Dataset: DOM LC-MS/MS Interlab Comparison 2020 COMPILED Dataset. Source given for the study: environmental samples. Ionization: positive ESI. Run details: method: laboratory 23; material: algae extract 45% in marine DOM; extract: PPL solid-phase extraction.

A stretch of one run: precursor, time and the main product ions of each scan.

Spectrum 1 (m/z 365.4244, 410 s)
196.0980 <38>
332.1148 <23>
332.1624 <24>
333.1100 <64>
335.1258 <48>
346.1302 <25>
347.1259 <40>
347.1622 <48>
348.1462 <48>
349.1300 <25>
349.1412 <49>
350.1255 <38>
363.1210 <23>
363.1571 <100>
363.1937 <61>
363.2011 <26>

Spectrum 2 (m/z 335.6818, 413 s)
176.9698 <4>
303.1357 <100>
304.1390 <15>
305.1149 <10>
306.0990 <4>
317.1148 <4>
319.1308 <7>
319.1672 <5>
320.1148 <7>
333.1464 <4>
334.1305 <8>
334.1668 <16>
334.1781 <5>

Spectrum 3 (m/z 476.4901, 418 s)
153.0950 <7>
177.1132 <14>
221.1397 <7>
265.1661 <6>
371.2297 <4>
381.1680 <6>
459.2826 <100>
460.2860 <25>

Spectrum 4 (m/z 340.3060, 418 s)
161.1256 <5>
209.1660 <5>
221.1397 <6>
307.1307 <5>
322.1304 <6>
322.2507 <100>
323.2541 <20>
338.1254 <7>
338.1617 <8>
338.1981 <14>
338.2345 <8>

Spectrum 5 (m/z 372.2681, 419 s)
162.0771 <44>
176.9698 <28>
185.1659 <50>
186.1442 <74>
209.1660 <29>
213.1610 <36>
227.1768 <24>
259.2031 <100>
293.1036 <26>
307.1195 <24>
335.1142 <27>
338.1255 <25>
339.1092 <29>
340.2615 <77>
352.1411 <30>
354.1205 <25>
355.2614 <34>
370.1517 <38>
370.1882 <74>
370.1989 <34>
370.2245 <61>

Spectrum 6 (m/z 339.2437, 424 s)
170.0890 <14>
170.0987 <12>
175.1128 <16>
203.1078 <92>
204.1112 <10>
207.1392 <13>
235.1342 <35>
258.1350 <10>
262.1452 <11>
280.1560 <23>
305.1148 <12>
306.1354 <10>
307.1305 <18>
320.1510 <10>
321.1462 <12>
322.1305 <19>
322.1667 <32>
324.1699 <100>
325.1732 <19>
337.1413 <36>
337.1777 <48>
337.1843 <10>
337.2221 <16>

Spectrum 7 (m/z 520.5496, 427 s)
177.1132 <9>
221.1397 <5>
404.2091 <4>
423.1788 <5>
424.2105 <6>
503.3091 <100>
504.3125 <27>

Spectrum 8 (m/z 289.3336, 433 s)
184.1343 <4>
212.1294 <47>
213.1328 <6>
257.1511 <9>
272.1509 <100>
273.1542 <15>

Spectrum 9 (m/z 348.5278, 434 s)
174.1097 <45>
176.9698 <35>
199.0435 <31>
217.0542 <100>
229.0871 <34>
233.1662 <49>
265.0644 <29>
291.1357 <31>
317.1148 <34>
319.1307 <63>
323.1620 <65>
324.1683 <35>
324.1824 <42>
331.1306 <33>
331.1669 <39>
332.1146 <26>
332.1513 <30>
333.1100 <27>
333.1464 <57>
346.1671 <33>
346.1781 <26>
346.2031 <81>
346.2397 <28>

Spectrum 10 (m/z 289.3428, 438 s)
211.1454 <8>
212.1294 <36>
213.1328 <5>
257.1512 <12>
271.1669 <15>
272.1509 <100>
273.1250 <4>
273.1543 <14>

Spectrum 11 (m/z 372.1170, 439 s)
161.0818 <45>
176.9698 <5>
177.1132 <21>
183.1028 <5>
205.1083 <8>
213.1327 <10>
215.1403 <6>
221.1396 <8>
243.1354 <8>
249.1347 <26>
267.1453 <10>
271.1668 <37>
273.1251 <13>
287.1408 <8>
290.1404 <8>
311.1719 <6>
335.1146 <6>
337.1301 <6>
338.1253 <8>
339.1097 <6>
339.1205 <6>
340.1775 <10>
353.1248 <5>
354.1566 <5>
355.1984 <100>
356.2017 <19>
370.1519 <10>
370.1882 <13>
370.1987 <6>
370.2245 <15>
370.2719 <6>

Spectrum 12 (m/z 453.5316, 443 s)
151.1162 <56>
227.1753 <10>
322.2509 <37>
323.2542 <7>
435.3358 <100>
436.3391 <27>

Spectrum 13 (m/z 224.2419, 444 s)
168.0890 <100>
169.0923 <9>

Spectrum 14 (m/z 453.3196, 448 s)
151.1162 <38>
176.0928 <34>
322.2510 <20>
390.2258 <30>
397.1517 <17>
398.1833 <17>
399.1672 <16>
406.1885 <14>
406.2251 <24>
409.1519 <34>
411.1422 <15>
411.1676 <30>
419.1364 <15>
419.1472 <19>
421.1629 <17>
421.1994 <19>
423.1413 <15>
435.1312 <19>
435.1787 <17>
435.3355 <100>
436.1631 <15>
436.3391 <28>
437.1467 <16>
437.1582 <21>
438.1422 <15>
451.1738 <35>
451.2102 <61>
451.2466 <14>

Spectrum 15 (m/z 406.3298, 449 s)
162.0771 <53>
176.9697 <22>
203.1127 <42>
219.1505 <61>
247.1455 <47>
276.1459 <23>
373.1416 <26>
374.1732 <39>
375.1202 <28>
375.1573 <31>
376.1527 <23>
377.1367 <43>
379.1523 <23>
389.1253 <30>
389.1364 <33>
389.1730 <36>
390.1567 <28>
391.1411 <40>
391.1520 <44>
404.1725 <49>
404.1832 <26>
404.2091 <100>
404.2188 <25>
404.2454 <91>

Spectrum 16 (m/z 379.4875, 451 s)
180.1030 <50>
331.1195 <32>
331.1309 <34>
345.1353 <32>
347.1258 <55>
347.1621 <69>
348.1098 <69>
349.1050 <45>
349.1414 <64>
350.1256 <37>
361.1302 <43>
361.1413 <41>
362.1256 <41>
363.1096 <38>
363.1208 <32>
363.1460 <47>
363.1570 <79>
364.1412 <55>
377.1728 <100>
377.2091 <50>

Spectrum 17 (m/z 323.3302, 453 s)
180.1030 <100>
181.1064 <10>
306.1354 <10>

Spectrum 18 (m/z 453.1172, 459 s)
151.1161 <37>
176.0928 <98>
381.1677 <22>
391.1408 <24>
403.1047 <22>
405.1205 <27>
413.1466 <28>
419.1364 <39>
419.1469 <37>
420.1317 <23>
421.1156 <26>
421.1519 <22>
421.1628 <22>
423.1419 <28>
433.1520 <23>
433.1630 <26>
434.1467 <22>
434.1833 <22>
435.1316 <33>
435.1429 <32>
435.1675 <39>
435.1787 <42>
435.3354 <54>
436.1626 <34>
437.1470 <33>
437.1583 <33>
437.1832 <22>
451.1736 <76>
451.2100 <100>
451.2467 <34>

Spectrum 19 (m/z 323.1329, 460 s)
180.1030 <11>
231.1142 <24>
245.1299 <45>
246.1332 <8>
259.1094 <7>
273.1249 <5>
289.1564 <11>
290.1040 <4>
291.1356 <14>
293.1149 <5>
305.1150 <6>
305.1513 <100>
306.1353 <4>
306.1546 <16>
307.1195 <5>
308.1146 <4>
321.1462 <9>
321.1827 <35>
321.1908 <5>
321.2272 <4>

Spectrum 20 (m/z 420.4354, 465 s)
176.9698 <24>
210.1206 <27>
359.1146 <27>
383.1362 <23>
387.1569 <25>
388.1523 <26>
389.1367 <41>
389.1727 <23>
391.1157 <32>
391.1525 <54>
403.1407 <35>
403.1520 <45>
403.1771 <27>
404.1357 <34>
404.1727 <29>
405.1204 <40>
405.1313 <30>
405.1570 <46>
405.1677 <42>
418.1519 <29>
418.1624 <27>
418.1883 <54>
418.1994 <29>
418.2102 <23>
418.2247 <100>
418.2608 <51>

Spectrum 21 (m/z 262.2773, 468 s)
172.1342 <12>
173.1083 <10>
202.0623 <18>
216.1144 <11>
217.0984 <91>
218.1018 <11>
220.0730 <100>
221.0763 <10>
231.1505 <7>
234.1251 <49>
235.1287 <5>
260.1660 <6>
260.1985 <8>

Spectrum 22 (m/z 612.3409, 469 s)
176.9698 <5>
184.0979 <100>
185.1013 <10>
216.1243 <34>
217.0984 <5>
220.0730 <22>
259.2031 <7>
262.1202 <7>
263.1236 <15>
402.1784 <5>
409.1516 <9>
411.1306 <4>
413.1466 <8>
427.1626 <10>
439.1623 <5>

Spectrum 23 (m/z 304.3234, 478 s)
152.0783 <5>
182.1187 <100>
183.1220 <10>

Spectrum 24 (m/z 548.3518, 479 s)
182.1186 <100>
183.1220 <18>
393.1566 <5>
411.1785 <6>
427.1624 <4>
531.3041 <16>
532.3080 <4>
546.2120 <4>
546.2470 <5>

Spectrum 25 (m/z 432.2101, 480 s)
241.1197 <15>
255.0990 <5>
259.1304 <6>
269.1147 <100>
270.1182 <12>
287.1255 <19>
382.1997 <6>
395.1360 <5>
397.1517 <5>
413.1467 <5>
414.2258 <50>
415.2292 <10>
417.1679 <4>
430.2248 <6>
430.2611 <5>
432.2041 <8>
432.2151 <5>

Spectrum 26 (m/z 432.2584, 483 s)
241.1196 <14>
259.1303 <7>
269.1148 <100>
270.1181 <13>
287.1254 <20>
381.1201 <8>
382.1997 <8>
395.1360 <12>
397.1516 <14>
397.1627 <13>
398.1470 <14>
399.1308 <7>
400.1628 <9>
407.1360 <12>
407.1727 <9>
409.1523 <21>
409.1626 <20>
413.1467 <9>
414.2259 <46>
415.1263 <11>
415.1622 <9>
415.2293 <12>
417.1682 <8>
427.1257 <8>
428.1577 <13>
430.1886 <7>
430.2096 <10>
430.2254 <12>
430.2612 <9>

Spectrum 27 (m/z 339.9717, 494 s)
155.1076 <6>
170.0890 <8>
175.1128 <13>
202.1238 <7>
203.1078 <44>
204.1112 <5>
205.1234 <5>
207.1392 <12>
230.1189 <10>
233.1187 <5>
234.1503 <7>
235.1342 <18>
248.1296 <5>
262.1453 <30>
263.0929 <4>
276.1246 <5>
280.1560 <9>
294.1717 <100>
295.1751 <17>
307.1194 <4>
307.1307 <6>
308.1147 <6>
308.1511 <21>
310.1303 <6>
322.1305 <6>
324.1461 <5>
338.1255 <5>
338.1619 <8>
338.1982 <4>
338.2346 <15>

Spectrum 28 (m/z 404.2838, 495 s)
170.0886 <8>
176.9698 <5>
202.1234 <7>
262.1454 <15>
294.1717 <39>
308.1148 <5>
335.1144 <5>
337.1303 <5>
339.1093 <7>
340.1775 <100>
361.1299 <5>
367.1408 <9>
369.1203 <6>
369.1566 <8>
371.1359 <6>
371.1508 <7>
375.1207 <5>
375.1572 <8>
385.1519 <8>
387.1459 <7>
389.1252 <8>
389.1619 <7>
389.1728 <8>
402.1932 <7>
402.2065 <9>
402.2297 <24>
402.2508 <6>
402.2662 <6>
404.2818 <12>

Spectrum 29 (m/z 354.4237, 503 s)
177.0968 <14>
203.1079 <17>
207.1392 <4>
230.1189 <7>
235.1343 <13>
262.1454 <28>
263.1487 <4>
290.1404 <5>
294.1718 <100>
295.1751 <17>
308.1875 <5>
322.1668 <21>
323.1702 <4>

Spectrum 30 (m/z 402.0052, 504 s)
203.1078 <9>
229.1560 <6>
230.1190 <6>
257.1511 <13>
262.1453 <19>
294.1717 <100>
322.1667 <6>
356.2002 <5>
400.2505 <25>

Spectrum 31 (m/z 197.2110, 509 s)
161.0970 <38>
164.0715 <8>
171.1052 <5>
179.1077 <100>
180.1111 <11>

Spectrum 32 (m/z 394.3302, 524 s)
286.1819 <32>
297.2554 <31>
301.1088 <33>
304.1925 <38>
315.1245 <23>
317.1039 <23>
317.1402 <34>
319.1196 <31>
329.1402 <30>
333.1352 <37>
343.1195 <24>
345.1354 <30>
347.1144 <36>
347.1510 <36>
349.1302 <29>
359.1510 <24>
361.1303 <54>
361.1414 <27>
361.1666 <27>
363.1096 <26>
363.1458 <30>
363.1572 <23>
364.1412 <37>
365.1252 <29>
365.1365 <27>
375.1458 <43>
376.2140 <100>
377.1252 <45>
377.1616 <51>
378.1569 <37>
379.1408 <52>
379.1773 <28>
392.1725 <27>
392.2092 <31>
392.2220 <63>
392.2453 <37>

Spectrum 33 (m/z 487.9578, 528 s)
161.0818 <41>
205.1083 <51>
244.1369 <24>
249.1347 <61>
409.1518 <57>
409.1620 <26>
412.1987 <24>
413.1466 <37>
419.1361 <37>
421.1519 <27>
423.1310 <28>
423.1675 <26>
424.1630 <38>
427.1262 <29>
435.1313 <29>
435.1676 <41>
437.1469 <54>
437.1832 <24>
439.1264 <26>
439.1624 <32>
441.1421 <41>
451.1623 <41>
453.1418 <54>
453.1783 <50>
455.1577 <100>
455.1938 <66>
457.1731 <36>
469.1372 <49>
469.1729 <52>
469.2098 <35>
471.1526 <25>
471.1885 <34>
471.2463 <28>
473.1678 <29>
486.1995 <40>

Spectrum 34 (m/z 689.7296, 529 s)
176.9698 <47>
229.7911 <66>
409.1519 <100>
435.1681 <55>
460.1843 <47>
469.2097 <48>
488.2296 <37>

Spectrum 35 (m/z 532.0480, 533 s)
205.1083 <34>
249.1347 <32>
309.2292 <26>
393.1572 <25>
402.1784 <37>
413.1468 <31>
416.1577 <39>
421.1517 <32>
423.1675 <38>
424.1628 <28>
425.1833 <100>
427.1628 <27>
428.1942 <74>
441.1892 <27>
449.1467 <44>
455.1571 <30>
457.1371 <27>
457.1734 <32>
464.1949 <30>
465.1418 <33>
481.1371 <33>
481.1731 <69>
482.2052 <33>
483.1889 <70>
485.1688 <27>
488.2161 <29>
495.1887 <36>
495.2257 <28>
497.1682 <52>
497.2036 <34>
499.1475 <25>
513.2009 <31>
515.1788 <36>
530.1904 <37>
530.2160 <32>
530.2515 <25>

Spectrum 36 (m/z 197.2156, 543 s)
161.0971 <33>
179.1077 <100>
180.1111 <10>

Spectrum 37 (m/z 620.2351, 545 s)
176.9698 <48>
206.7855 <100>
308.2238 <61>
309.2269 <97>
483.1889 <49>

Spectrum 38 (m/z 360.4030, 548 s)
155.1076 <29>
158.1185 <8>
172.1342 <100>
173.1376 <10>
180.1385 <8>
190.1449 <21>
324.2553 <33>
325.2586 <6>
342.2660 <68>
343.2500 <4>
343.2693 <13>

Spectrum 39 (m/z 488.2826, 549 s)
172.1342 <100>
190.1449 <27>
324.2554 <8>
360.2766 <25>
409.1516 <10>
419.1358 <8>
419.1724 <8>
421.1516 <10>
423.1311 <9>
423.1674 <10>
427.1619 <7>
435.1675 <7>
437.1110 <6>
437.1468 <16>
437.1826 <9>
439.1262 <8>
439.1621 <11>
441.1415 <8>
441.1777 <6>
451.1623 <18>
451.1990 <9>
452.1654 <6>
453.1415 <13>
453.1782 <17>
455.1573 <18>
455.1938 <9>
468.1893 <7>
469.1369 <6>
469.1730 <17>
469.2097 <7>
471.1527 <10>
471.1886 <10>
473.1680 <8>
486.1990 <11>
486.2358 <7>
486.3089 <8>

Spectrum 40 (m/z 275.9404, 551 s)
202.0623 <18>
216.1144 <13>
231.1142 <82>
232.1176 <8>
234.0887 <100>
235.0921 <10>
244.1094 <14>
248.1408 <49>
249.1442 <5>
